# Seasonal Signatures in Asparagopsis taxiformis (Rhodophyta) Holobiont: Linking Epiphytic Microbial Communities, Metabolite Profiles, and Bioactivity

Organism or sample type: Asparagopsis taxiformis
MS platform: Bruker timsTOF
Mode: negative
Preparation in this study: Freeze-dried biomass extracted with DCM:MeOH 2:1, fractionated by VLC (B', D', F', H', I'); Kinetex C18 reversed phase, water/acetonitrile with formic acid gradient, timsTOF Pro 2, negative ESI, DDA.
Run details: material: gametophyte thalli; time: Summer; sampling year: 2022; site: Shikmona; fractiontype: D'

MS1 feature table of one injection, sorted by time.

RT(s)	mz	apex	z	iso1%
636	669.410	2.4e3	-	-
636	736.289	2.0e3	-	-
636	607.457	1.9e3	-	-
637	727.417	4.5e3	-	-
637	228.833	3.5e3	-	-
637	688.495	2.6e3	1	57
637	665.490	2.3e3	-	-
637	144.965	2.0e3	-	-
637	131.944	1.3e3	-	-
639	365.285	4.3e3	-	-
639	630.478	3.9e3	-	-
639	734.310	3.2e3	-	-
639	328.286	3.2e3	-	-
639	230.831	2.1e3	-	-
639	419.303	1.4e3	-	-
641	182.989	4.6e3	-	-
641	725.443	3.6e3	-	-
641	729.433	2.9e3	-	-
641	732.331	2.3e3	-	-
641	695.474	2.0e3	-	-
641	282.280	2.0e3	-	-
641	760.621	1.9e3	-	-
641	977.640	1.7e3	-	-
641	751.537	1.6e3	-	-
641	487.366	1.5e3	-	-
641	517.282	1.4e3	-	-
643	732.295	4.3e3	-	-
643	590.339	4.1e3	-	-
643	746.347	3.4e3	-	-
643	485.272	3.2e3	1	38
643	419.152	3.2e3	-	-
643	731.438	1.9e3	-	-
643	421.149	1.8e3	-	-
643	874.511	1.7e3	-	-
643	555.310	1.5e3	-	-
645	513.360	5.1e3	-	-
645	711.424	4.5e3	-	-
645	747.520	4.5e3	-	-
645	141.017	3.7e3	-	-
645	548.425	3.5e3	1	55
645	569.329	3.4e3	-	-
645	536.353	3.1e3	-	-
645	196.843	2.9e3	-	-
645	418.343	2.8e3	-	-
645	367.162	2.7e3	-	-
645	510.263	2.5e3	-	-
645	425.186	2.3e3	-	-
645	762.579	2.3e3	1	77
645	827.588	2.1e3	-	-
645	199.170	1.9e3	-	-
645	647.306	1.8e3	-	-
645	606.448	1.7e3	-	-
645	657.335	1.6e3	-	-
645	345.283	1.5e3	-	-
645	553.312	1.5e3	-	-
647	481.306	5.2e3	-	-
647	737.471	4.5e3	1	71
647	497.324	2.9e3	-	-
647	724.500	2.7e3	1	58
647	605.447	2.6e3	-	-
647	719.482	2.3e3	3	84
647	614.537	2.2e3	-	-
647	696.616	2.1e3	-	-
647	731.628	2.0e3	-	-
647	718.898	1.9e3	-	-
647	874.520	1.8e3	-	-
647	435.299	1.8e3	-	-
647	702.416	1.5e3	-	-
649	719.550	4.2e3	1	49
649	706.587	3.4e3	-	-
649	365.219	2.7e3	-	-
649	1173.762	2.5e3	1	90
649	755.528	2.2e3	-	-
649	719.502	2.2e3	-	-
649	446.242	2.2e3	-	-
649	719.757	2.1e3	3	70
649	719.130	2.1e3	1	67
649	562.440	2.0e3	-	-
649	571.327	2.0e3	-	-
649	631.497	1.9e3	-	-
649	719.879	1.9e3	-	-
649	719.674	1.9e3	3	85
649	779.517	1.8e3	-	-
649	719.041	1.8e3	-	-
649	320.999	1.7e3	-	-
649	935.413	1.6e3	-	-
649	824.647	1.6e3	-	-
649	121.030	1.6e3	-	-
649	433.263	1.6e3	-	-
649	755.426	1.5e3	-	-
649	705.044	1.5e3	-	-
649	737.562	1.4e3	-	-
651	821.646	4.6e3	1	70
651	718.597	4.6e3	1	67
651	635.455	3.9e3	-	-
651	1211.753	3.4e3	1	86
651	363.185	3.0e3	-	-
651	743.450	2.9e3	-	-
651	537.397	2.9e3	-	-
651	611.384	2.9e3	-	-
651	232.925	2.7e3	-	-
651	154.948	2.6e3	-	-
651	718.936	2.2e3	-	-
651	719.706	2.1e3	-	-
651	718.729	2.1e3	3	122
651	719.789	2.0e3	3	70
651	718.964	2.0e3	-	-
651	718.864	2.0e3	-	-
651	718.658	1.8e3	3	109
651	253.094	1.7e3	-	-
651	511.260	1.6e3	-	-
651	455.272	1.6e3	-	-
651	765.555	1.6e3	-	-
651	717.436	1.5e3	-	-
651	421.281	1.4e3	-	-
651	651.521	1.4e3	-	-
651	678.278	1.3e3	-	-
651	702.482	1.3e3	-	-
653	221.067	5.1e3	-	-
653	763.514	4.8e3	1	63
653	501.417	3.9e3	1	46
653	299.045	3.3e3	-	-
653	357.320	3.1e3	-	-
653	669.411	2.9e3	-	-
653	527.447	2.4e3	-	-
653	443.142	2.4e3	-	-
653	707.579	2.2e3	-	-
653	718.764	2.0e3	-	-
653	654.604	2.0e3	-	-
653	669.605	1.9e3	-	-
653	727.538	1.8e3	-	-
653	719.953	1.8e3	-	-
653	569.283	1.7e3	-	-
653	411.349	1.7e3	-	-
653	779.574	1.6e3	-	-
653	705.101	1.3e3	-	-
654	479.305	3.9e3	1	42
654	761.576	3.7e3	-	-
654	539.327	3.6e3	-	-
654	773.634	3.0e3	1	49
654	515.282	2.5e3	-	-
654	477.387	2.1e3	-	-
654	695.393	2.0e3	-	-
654	174.077	1.6e3	-	-
654	749.540	1.6e3	-	-
654	591.337	1.6e3	-	-
654	129.056	1.6e3	-	-
654	721.549	1.6e3	-	-
654	703.334	1.4e3	-	-
656	561.438	4.4e3	-	-
656	481.427	2.9e3	-	-
656	811.513	2.3e3	-	-
656	755.566	1.9e3	-	-
656	591.431	1.9e3	-	-
656	625.399	1.7e3	-	-
656	791.349	1.3e3	-	-
656	757.523	1.3e3	-	-
658	845.637	3.0e3	1	63
658	735.526	3.0e3	1	60
658	525.311	2.7e3	-	-
658	715.420	2.6e3	-	-
658	873.503	2.1e3	-	-
658	731.444	2.1e3	-	-
658	531.373	2.0e3	-	-
658	198.840	1.8e3	-	-
658	290.776	1.7e3	-	-
660	550.386	2.4e3	-	-
660	237.099	2.4e3	-	-
660	669.301	2.2e3	-	-
660	279.813	1.6e3	-	-
662	833.678	2.5e3	-	-
662	598.542	2.2e3	-	-
662	391.358	2.2e3	-	-
662	671.298	1.5e3	-	-
662	554.362	1.5e3	-	-
664	664.490	4.1e3	-	-
664	114.949	2.9e3	-	-
664	383.175	2.3e3	-	-
664	769.486	2.3e3	1	54
664	131.945	2.2e3	-	-
664	645.513	2.0e3	-	-
664	703.313	1.1e3	-	-
665	242.791	4.4e3	-	-
665	798.556	3.2e3	-	-
665	709.408	3.2e3	-	-
665	101.924	2.1e3	-	-
665	487.269	1.8e3	-	-
665	691.522	1.7e3	-	-
665	320.999	1.7e3	-	-
665	345.283	1.5e3	-	-
665	747.543	1.5e3	-	-
665	540.329	1.4e3	-	-
665	352.205	1.3e3	-	-
667	709.490	2.6e3	-	-
667	711.422	2.2e3	-	-
667	332.288	2.0e3	-	-
667	239.094	1.9e3	-	-
667	132.923	1.7e3	-	-
667	688.389	1.2e3	-	-
669	403.325	3.4e3	-	-
